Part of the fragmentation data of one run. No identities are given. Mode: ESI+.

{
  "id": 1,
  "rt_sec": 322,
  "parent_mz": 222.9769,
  "mz_array": [109.1506, 113.0693, 121.1643, 123.1366, 127.1258, 133.1043, 135.1127, 149.1535, 161.1398, 163.1826, 164.1319, 175.1131, 203.1319, 205.1763],
  "intensity_array": [67, 10, 16, 69, 11, 10, 26, 61, 33, 100, 17, 10, 54, 46]
}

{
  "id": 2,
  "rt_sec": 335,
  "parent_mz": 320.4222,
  "mz_array": [261.0170, 263.0430, 271.9917, 272.9981, 301.0175, 302.0175, 303.9969],
  "intensity_array": [21, 9, 6, 5, 100, 17, 9]
}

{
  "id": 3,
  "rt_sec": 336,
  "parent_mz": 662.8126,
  "mz_array": [341.0347, 342.0090, 343.0353, 344.0046, 449.1753, 495.1833, 551.3042, 552.3448, 607.3295, 624.6202, 625.9949, 627.0219, 627.2895, 642.9785],
  "intensity_array": [100, 24, 99, 15, 11, 16, 9, 9, 19, 8, 9, 11, 13, 10]
}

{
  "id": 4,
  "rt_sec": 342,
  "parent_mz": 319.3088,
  "mz_array": [219.0100, 242.9749, 260.1600, 261.0834, 263.0697, 272.0613, 273.0157, 276.9075, 283.0235, 299.1576, 300.0581, 301.0256, 302.0703, 303.9813],
  "intensity_array": [37, 4, 5, 4, 11, 19, 6, 3, 7, 5, 13, 100, 14, 18]
}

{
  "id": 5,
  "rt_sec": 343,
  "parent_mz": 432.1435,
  "mz_array": [195.0982, 209.1529, 223.1028, 225.1723, 251.1330, 269.0621, 400.2625, 401.4088, 412.3100, 413.9494, 414.2603, 415.1870, 428.2613, 430.3045],
  "intensity_array": [20, 24, 13, 15, 58, 15, 18, 13, 29, 13, 59, 26, 35, 100]
}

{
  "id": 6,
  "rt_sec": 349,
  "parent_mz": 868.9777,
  "mz_array": [366.2554, 380.3703, 398.3553, 399.3752, 560.4135, 561.4098, 706.4343, 706.6484, 707.4209, 708.4471, 722.4178, 723.3776, 724.4211],
  "intensity_array": [3, 6, 60, 16, 5, 4, 100, 5, 45, 9, 95, 36, 11]
}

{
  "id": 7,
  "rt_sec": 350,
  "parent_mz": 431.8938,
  "mz_array": [150.1295, 328.2319, 342.2269, 347.4287, 356.2736, 357.2968, 358.2886, 359.1454, 359.3602, 394.2827, 412.3166, 413.1893, 415.1862, 430.3014],
  "intensity_array": [9, 8, 20, 11, 36, 57, 100, 10, 15, 17, 30, 10, 8, 44]
}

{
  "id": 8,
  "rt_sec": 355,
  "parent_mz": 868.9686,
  "mz_array": [380.2496, 381.3373, 398.2958, 398.4485, 399.2941, 400.3345, 560.3828, 706.4296, 707.4368, 708.3712, 722.4258, 723.4062, 724.4687],
  "intensity_array": [3, 3, 53, 6, 11, 4, 6, 100, 50, 11, 89, 39, 13]
}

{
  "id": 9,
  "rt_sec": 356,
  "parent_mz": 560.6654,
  "mz_array": [380.2780, 384.2402, 398.3080, 399.3184, 542.3361, 543.3229],
  "intensity_array": [5, 4, 100, 44, 20, 6]
}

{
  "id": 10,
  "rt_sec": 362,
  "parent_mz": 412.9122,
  "mz_array": [143.0876, 145.0327, 157.1034, 169.0767, 173.0252, 225.1598, 267.1258, 340.1932, 382.1551, 394.2588, 395.3323, 396.3636, 397.2709, 410.2260],
  "intensity_array": [22, 20, 11, 11, 17, 12, 17, 17, 13, 51, 21, 80, 100, 31]
}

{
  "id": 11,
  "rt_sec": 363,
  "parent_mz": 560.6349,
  "mz_array": [380.3410, 381.3271, 398.3001, 399.2877, 412.2299, 542.3309, 542.9305, 543.2971, 544.2955],
  "intensity_array": [9, 4, 100, 27, 5, 49, 5, 27, 5]
}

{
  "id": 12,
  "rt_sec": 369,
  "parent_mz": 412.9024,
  "mz_array": [142.9941, 155.0981, 157.1082, 161.0845, 211.1741, 251.0888, 269.1319, 352.2335, 382.3514, 394.2014, 394.4071, 395.2710, 396.2867, 397.2724],
  "intensity_array": [37, 29, 30, 25, 46, 39, 24, 22, 81, 31, 43, 26, 100, 31]
}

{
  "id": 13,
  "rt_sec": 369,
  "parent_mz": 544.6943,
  "mz_array": [330.1781, 366.2912, 367.2955, 380.2707, 398.3330, 399.3494, 416.0218, 471.1154, 472.3969, 525.0780, 525.9789, 526.2147, 528.1712, 529.7760],
  "intensity_array": [6, 13, 6, 12, 100, 30, 6, 6, 7, 14, 13, 6, 5, 5]
}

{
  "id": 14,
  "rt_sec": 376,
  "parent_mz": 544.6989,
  "mz_array": [380.3035, 398.3167, 399.3586, 441.1431, 469.0164, 482.9651, 488.7574, 508.0418, 509.9291, 525.0798, 525.9578, 526.2676, 527.1747, 528.1658],
  "intensity_array": [13, 100, 26, 7, 6, 7, 6, 8, 6, 9, 7, 14, 22, 10]
}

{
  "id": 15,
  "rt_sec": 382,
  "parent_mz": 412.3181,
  "mz_array": [173.1147, 206.2001, 207.1455, 212.9906, 234.2622, 267.1179, 283.1301, 382.2563, 384.3187, 394.2199, 396.2674, 397.2929, 398.2892, 410.3006],
  "intensity_array": [5, 6, 8, 5, 5, 17, 7, 13, 5, 12, 19, 25, 9, 100]
}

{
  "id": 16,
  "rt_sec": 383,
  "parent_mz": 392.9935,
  "mz_array": [376.2957, 377.2627, 378.2584, 379.2609, 380.2426],
  "intensity_array": [3, 37, 10, 100, 4]
}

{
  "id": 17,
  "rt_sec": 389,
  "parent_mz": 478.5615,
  "mz_array": [380.3357, 381.3095, 382.2588, 398.3117, 399.3174],
  "intensity_array": [100, 30, 5, 46, 17]
}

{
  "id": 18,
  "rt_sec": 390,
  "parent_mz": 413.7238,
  "mz_array": [145.1107, 150.1659, 156.9906, 169.0707, 199.0853, 211.0488, 261.3032, 267.1542, 269.2260, 273.0845, 390.3696, 394.3190, 396.2900, 397.2317],
  "intensity_array": [24, 17, 13, 16, 12, 10, 10, 11, 16, 11, 13, 13, 100, 19]
}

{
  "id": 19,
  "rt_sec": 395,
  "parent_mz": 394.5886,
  "mz_array": [143.0047, 145.0734, 169.0503, 171.0523, 173.1436, 207.0867, 222.9635, 267.1096, 364.2617, 375.1383, 377.0913, 378.0872, 378.2859, 379.2523],
  "intensity_array": [22, 17, 22, 21, 40, 16, 13, 76, 23, 14, 15, 17, 15, 100]
}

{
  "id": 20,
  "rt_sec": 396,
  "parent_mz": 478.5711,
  "mz_array": [380.3382, 381.3290, 398.3143, 399.2905, 419.2157, 423.2100, 434.1083, 459.2593, 460.2143, 461.1653, 462.1943],
  "intensity_array": [100, 28, 44, 14, 4, 4, 4, 8, 14, 6, 5]
}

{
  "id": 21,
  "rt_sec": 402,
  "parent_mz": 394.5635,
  "mz_array": [164.1431, 165.0732, 166.1942, 173.1053, 178.0988, 267.1942, 311.1279, 333.1544, 334.1538, 377.2260, 378.3077, 379.2772, 380.3402, 381.3036],
  "intensity_array": [54, 38, 41, 52, 48, 54, 72, 64, 45, 50, 65, 86, 82, 100]
}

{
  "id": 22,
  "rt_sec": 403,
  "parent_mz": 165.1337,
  "mz_array": [107.1469, 116.9584],
  "intensity_array": [32, 100]
}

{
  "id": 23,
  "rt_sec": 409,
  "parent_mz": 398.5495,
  "mz_array": [126.1414, 147.1368, 157.1261, 169.0804, 171.1859, 204.1468, 225.1814, 253.1719, 327.1288, 327.3635, 339.3326, 380.3030, 382.2386, 383.2386],
  "intensity_array": [34, 41, 38, 23, 32, 28, 29, 100, 36, 23, 26, 62, 30, 51]
}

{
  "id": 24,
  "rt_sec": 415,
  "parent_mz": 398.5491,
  "mz_array": [126.1068, 129.0740, 145.0840, 147.0729, 157.0892, 159.1008, 253.1440, 326.2372, 327.2632, 380.4334, 381.2400, 382.2708, 383.2253, 396.3059],
  "intensity_array": [10, 7, 10, 7, 18, 10, 20, 6, 24, 9, 7, 18, 12, 100]
}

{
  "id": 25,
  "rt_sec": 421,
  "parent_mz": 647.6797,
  "mz_array": [500.3539, 506.3657, 557.3322, 558.3340, 575.3260, 585.2678, 586.3618, 601.3140, 603.2654, 604.2606, 611.3262, 619.3027, 629.3008, 630.2833],
  "intensity_array": [7, 6, 27, 10, 8, 20, 8, 15, 100, 29, 8, 15, 75, 24]
}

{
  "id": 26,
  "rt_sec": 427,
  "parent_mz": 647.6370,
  "mz_array": [557.2966, 575.3202, 585.2269, 586.2815, 601.2805, 603.2689, 604.2433, 605.2766, 611.2265, 619.3005, 628.1451, 629.2704, 630.2848, 631.2156],
  "intensity_array": [16, 5, 19, 9, 12, 100, 27, 9, 7, 15, 12, 60, 33, 11]
}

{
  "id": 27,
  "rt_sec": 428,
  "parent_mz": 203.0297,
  "mz_array": [110.9332, 119.1373, 133.0565, 143.9904, 145.1349, 147.1295, 148.1460, 155.9906, 159.1797, 159.9536, 161.1126, 173.1709, 175.0389, 176.0844],
  "intensity_array": [13, 40, 52, 25, 68, 100, 16, 17, 38, 35, 74, 21, 32, 15]
}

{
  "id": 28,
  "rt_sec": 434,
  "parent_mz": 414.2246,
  "mz_array": [150.1349, 151.1473, 176.1550, 191.1747, 204.1758, 205.1826, 253.1358, 382.2816, 383.2755, 394.3172, 396.2743, 397.2659, 398.3214, 412.3541],
  "intensity_array": [100, 8, 5, 7, 81, 11, 8, 61, 16, 6, 93, 32, 11, 13]
}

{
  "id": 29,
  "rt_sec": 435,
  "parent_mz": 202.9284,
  "mz_array": [105.0479, 107.0775, 109.1301, 145.0840, 147.1020, 159.1320, 161.0521, 173.0935, 175.0716],
  "intensity_array": [17, 43, 24, 48, 100, 49, 20, 19, 27]
}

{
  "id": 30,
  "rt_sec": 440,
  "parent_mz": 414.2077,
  "mz_array": [150.1348, 151.1046, 204.1679, 352.2927, 353.1274, 380.2510, 382.3071, 383.3128, 394.2386, 395.2974, 396.2437, 397.2267, 403.4852, 412.3161],
  "intensity_array": [97, 9, 60, 12, 12, 20, 63, 13, 40, 53, 100, 36, 13, 30]
}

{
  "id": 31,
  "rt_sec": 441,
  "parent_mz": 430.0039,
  "mz_array": [180.0284, 273.1340, 273.9664, 274.1406, 279.0480, 297.1644, 395.2871, 407.0700, 410.0889, 410.3163, 411.1522, 411.3109, 412.2151, 413.3071],
  "intensity_array": [39, 100, 6, 8, 7, 12, 8, 5, 11, 10, 24, 8, 12, 8]
}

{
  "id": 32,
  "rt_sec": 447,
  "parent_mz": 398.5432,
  "mz_array": [126.0677, 143.1095, 145.0747, 157.1047, 164.0795, 227.0599, 253.2006, 378.1488, 379.2497, 380.0555, 381.1146, 382.3918, 384.2321, 396.2964],
  "intensity_array": [41, 45, 40, 55, 52, 55, 84, 41, 74, 53, 65, 73, 43, 100]
}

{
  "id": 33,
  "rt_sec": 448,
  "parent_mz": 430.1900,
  "mz_array": [229.1736, 273.1146, 287.1839, 295.2119, 313.1869, 327.1844, 337.1179, 369.0999, 393.2947, 394.3487, 410.2651, 411.2647, 412.2620, 413.2474],
  "intensity_array": [4, 6, 5, 4, 11, 3, 4, 4, 19, 5, 8, 100, 44, 12]
}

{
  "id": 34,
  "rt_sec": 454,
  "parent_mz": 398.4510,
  "mz_array": [157.1266, 253.0966, 267.0913, 271.2435, 285.1086, 286.2111, 307.1452, 327.2708, 339.1813, 340.0651, 379.2744, 380.2763, 381.0936, 396.3097],
  "intensity_array": [26, 26, 23, 39, 30, 25, 20, 39, 19, 36, 100, 39, 44, 78]
}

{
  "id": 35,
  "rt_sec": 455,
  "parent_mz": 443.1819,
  "mz_array": [261.1814, 267.1461, 285.1509, 292.1434, 353.1514, 397.2537, 405.1838, 406.2111, 407.2636, 408.2811, 423.2332, 424.2244, 425.2615, 426.2657],
  "intensity_array": [86, 16, 11, 13, 14, 21, 17, 15, 33, 16, 100, 35, 72, 31]
}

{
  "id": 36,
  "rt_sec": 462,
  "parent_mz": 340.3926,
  "mz_array": [130.0574, 199.1604, 211.1372, 212.1551, 251.1612, 253.1316, 279.1538, 280.1412, 304.1619, 305.0901, 310.1774, 311.1335, 322.1545, 323.1227],
  "intensity_array": [26, 29, 100, 24, 26, 17, 32, 15, 17, 23, 21, 27, 40, 34]
}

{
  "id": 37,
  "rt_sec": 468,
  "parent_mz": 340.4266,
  "mz_array": [130.0769, 199.1039, 211.1505, 251.1545, 253.1339, 277.1909, 279.1391, 292.1882, 295.1385, 305.1336, 310.1688, 311.1523, 322.1354, 323.1410],
  "intensity_array": [25, 22, 100, 32, 30, 18, 30, 19, 29, 37, 34, 27, 66, 32]
}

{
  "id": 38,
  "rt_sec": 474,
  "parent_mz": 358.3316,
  "mz_array": [153.0896, 170.0996, 285.1722, 292.1217, 293.1288, 314.1645, 322.1775, 330.2050, 331.1320, 340.1643, 341.1572],
  "intensity_array": [3, 46, 7, 28, 6, 8, 7, 18, 3, 100, 18]
}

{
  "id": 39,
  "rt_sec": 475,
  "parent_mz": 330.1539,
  "mz_array": [141.9801, 153.0346, 165.0721, 166.0887, 170.0673, 173.0466, 251.1174, 295.1902, 300.1241, 310.2072, 311.0295, 311.2077, 312.1786, 313.0817],
  "intensity_array": [6, 5, 100, 11, 57, 5, 10, 16, 12, 5, 6, 5, 10, 6]
}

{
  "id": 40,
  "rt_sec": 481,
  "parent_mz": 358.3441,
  "mz_array": [170.0707, 227.0895, 283.1703, 284.1749, 285.2440, 292.1867, 296.1973, 297.0616, 312.1765, 314.1564, 330.1846, 339.0830, 340.1668, 341.3035],
  "intensity_array": [31, 10, 94, 10, 23, 31, 13, 8, 13, 20, 21, 20, 100, 9]
}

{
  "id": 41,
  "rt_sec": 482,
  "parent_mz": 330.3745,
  "mz_array": [142.0753, 165.0767, 170.0834, 177.0260, 250.9828, 252.9010, 290.7806, 293.0410, 295.0663, 302.1418, 310.2941, 311.1666, 312.2006, 313.1912],
  "intensity_array": [69, 100, 67, 17, 18, 56, 17, 20, 25, 88, 28, 72, 35, 34]
}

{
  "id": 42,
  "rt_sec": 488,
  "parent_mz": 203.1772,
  "mz_array": [104.9319, 105.1024, 109.1456, 119.1441, 122.0527, 133.0870, 143.0531, 145.1181, 147.1071, 148.0275, 159.1450, 161.0806, 175.1997],
  "intensity_array": [14, 9, 18, 49, 11, 93, 9, 23, 87, 25, 35, 100, 29]
}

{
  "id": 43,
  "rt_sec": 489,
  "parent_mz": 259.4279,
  "mz_array": [201.0717, 239.0932, 240.0853, 241.0586, 249.1378, 252.7842, 255.2411, 257.0648, 257.7111],
  "intensity_array": [40, 46, 100, 93, 36, 62, 43, 65, 48]
}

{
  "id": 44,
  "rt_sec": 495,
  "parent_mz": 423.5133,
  "mz_array": [301.0972, 307.1743, 323.1495, 335.1697, 349.1500, 351.1086, 363.2416, 369.1211, 378.2719, 387.1216, 404.1581, 405.1858, 406.1960, 407.2165],
  "intensity_array": [77, 22, 26, 31, 19, 57, 24, 27, 23, 24, 25, 100, 57, 48]
}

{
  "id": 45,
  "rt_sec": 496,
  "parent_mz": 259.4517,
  "mz_array": [187.0670, 198.0614, 212.1337, 215.2280, 222.9284, 224.0410, 230.1965, 230.9993, 235.8140, 241.1244],
  "intensity_array": [36, 20, 20, 27, 18, 21, 35, 42, 46, 100]
}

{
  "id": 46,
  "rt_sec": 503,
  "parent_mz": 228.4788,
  "mz_array": [135.0219, 142.0220, 143.1556, 185.8486, 186.8656, 187.0910, 191.1675, 192.1469, 193.8322, 195.0531, 197.1155, 208.1146, 209.1803, 219.0219],
  "intensity_array": [78, 79, 13, 67, 21, 27, 50, 100, 14, 64, 14, 21, 15, 54]
}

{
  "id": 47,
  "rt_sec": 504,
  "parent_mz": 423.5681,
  "mz_array": [223.0287, 277.1112, 346.1902, 361.2588, 362.2737, 363.2134, 369.1129, 377.3041, 394.2328, 395.2601, 404.2021, 405.2905, 406.2334, 407.2237],
  "intensity_array": [24, 26, 14, 15, 22, 15, 50, 14, 13, 37, 27, 100, 36, 14]
}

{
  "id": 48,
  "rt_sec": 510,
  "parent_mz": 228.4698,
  "mz_array": [112.9961, 135.1449, 137.9280, 163.1157, 171.0919, 186.0511, 186.9535, 187.9904, 191.1121, 199.0917, 202.8354, 208.9211, 209.1275, 211.0358],
  "intensity_array": [86, 22, 19, 21, 55, 35, 53, 20, 100, 30, 22, 86, 26, 24]
}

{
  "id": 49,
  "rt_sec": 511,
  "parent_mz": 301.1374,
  "mz_array": [186.9906, 195.9602, 211.9910, 212.1318, 213.0416, 229.8490, 230.1445, 231.0800, 245.0713, 253.0901, 265.1188, 281.0457, 281.2441, 283.0746],
  "intensity_array": [27, 15, 40, 17, 17, 15, 20, 24, 100, 24, 20, 50, 27, 43]
}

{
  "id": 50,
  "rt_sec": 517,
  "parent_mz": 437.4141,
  "mz_array": [249.0957, 303.0483, 340.1383, 357.9299, 373.1098, 377.1545, 379.1604, 391.1165, 392.0186, 407.2268, 416.4332, 419.1383, 420.2267, 421.2030],
  "intensity_array": [7, 100, 8, 10, 8, 17, 8, 24, 9, 8, 6, 10, 7, 11]
}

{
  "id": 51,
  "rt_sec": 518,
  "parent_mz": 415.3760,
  "mz_array": [119.1111, 120.1083, 126.9941, 133.0948, 247.0117, 258.9333, 277.0305, 295.0522, 334.7186, 397.1733, 398.1336],
  "intensity_array": [100, 10, 3, 11, 5, 3, 15, 29, 3, 15, 5]
}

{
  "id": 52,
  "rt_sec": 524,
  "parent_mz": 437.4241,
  "mz_array": [161.0674, 231.1263, 261.0037, 303.0522, 304.0713, 311.1928, 338.1313, 369.0853, 391.1473, 393.1375, 408.2852, 419.2014, 420.0494, 420.3119],
  "intensity_array": [23, 13, 12, 95, 13, 12, 15, 23, 100, 40, 16, 22, 30, 23]
}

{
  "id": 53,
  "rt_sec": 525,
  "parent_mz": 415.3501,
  "mz_array": [119.1020, 133.0486, 247.0490, 253.2554, 259.1559, 277.0537, 295.0512, 379.0338, 386.0878, 395.1524, 396.2144, 397.2201, 398.2653, 405.6646],
  "intensity_array": [100, 25, 11, 9, 7, 7, 24, 14, 8, 11, 17, 23, 8, 11]
}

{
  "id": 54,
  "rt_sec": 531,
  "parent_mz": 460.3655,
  "mz_array": [175.1108, 230.0623, 274.1143, 286.0381, 312.0740, 350.1205, 384.1441, 413.2705, 423.2752, 426.2691, 427.2696, 441.2188, 442.2581, 443.2220],
  "intensity_array": [35, 13, 11, 26, 17, 12, 56, 11, 10, 91, 36, 27, 100, 41]
}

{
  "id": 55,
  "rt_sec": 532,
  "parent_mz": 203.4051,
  "mz_array": [119.1052, 133.1333, 135.1779, 144.0307, 147.0841, 161.0911, 161.9592, 174.9346, 175.1852, 178.9358, 186.9617, 194.0531, 195.9908, 199.2408],
  "intensity_array": [32, 72, 24, 40, 100, 90, 24, 24, 76, 48, 32, 61, 24, 49]
}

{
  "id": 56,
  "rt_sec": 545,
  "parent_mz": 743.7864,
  "mz_array": [483.1960, 539.1677, 541.1940, 551.1835, 567.2165, 569.1759, 570.1972, 620.1978, 683.3192, 695.3188, 713.3445, 714.3367, 715.3893, 725.3297],
  "intensity_array": [9, 35, 9, 15, 12, 52, 15, 9, 15, 11, 100, 32, 14, 12]
}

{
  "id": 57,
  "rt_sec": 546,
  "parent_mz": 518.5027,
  "mz_array": [184.0271, 185.0407, 303.9805, 417.2406, 455.2695, 476.0539, 482.3083, 483.3345, 486.2361, 488.1714, 499.3140, 500.3169, 501.2785, 502.2187],
  "intensity_array": [100, 11, 8, 5, 6, 6, 49, 8, 7, 5, 10, 92, 24, 11]
}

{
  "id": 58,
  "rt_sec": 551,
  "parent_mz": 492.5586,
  "mz_array": [276.1300, 294.1425, 438.2958, 456.3078, 457.2981, 458.3057, 474.3023, 475.2753, 476.2482],
  "intensity_array": [3, 3, 5, 46, 14, 5, 100, 28, 4]
}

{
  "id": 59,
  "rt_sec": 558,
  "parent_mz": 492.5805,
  "mz_array": [276.1236, 435.2797, 456.3033, 457.3165, 458.3447, 473.1337, 474.3077, 475.2905, 476.2910],
  "intensity_array": [3, 3, 31, 15, 4, 4, 100, 25, 5]
}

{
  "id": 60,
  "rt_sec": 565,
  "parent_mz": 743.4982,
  "mz_array": [500.4395, 535.1723, 539.2403, 540.2076, 553.2742, 569.1790, 570.2001, 571.4283, 572.4097, 683.3317, 713.3409, 714.3338, 724.3982, 725.3954],
  "intensity_array": [22, 17, 39, 18, 17, 61, 20, 32, 21, 20, 100, 48, 15, 26]
}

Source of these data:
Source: Fungi
Instrument: amaZon X
Preparation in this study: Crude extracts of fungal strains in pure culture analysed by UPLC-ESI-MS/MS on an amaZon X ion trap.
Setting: root endosphere isolate
Material: crude extract of pure fungal culture
Method: UPLC-ESI-MS/MS, amaZon X
Title: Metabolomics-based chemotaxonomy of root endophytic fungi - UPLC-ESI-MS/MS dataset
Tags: Endophytes, Fungi
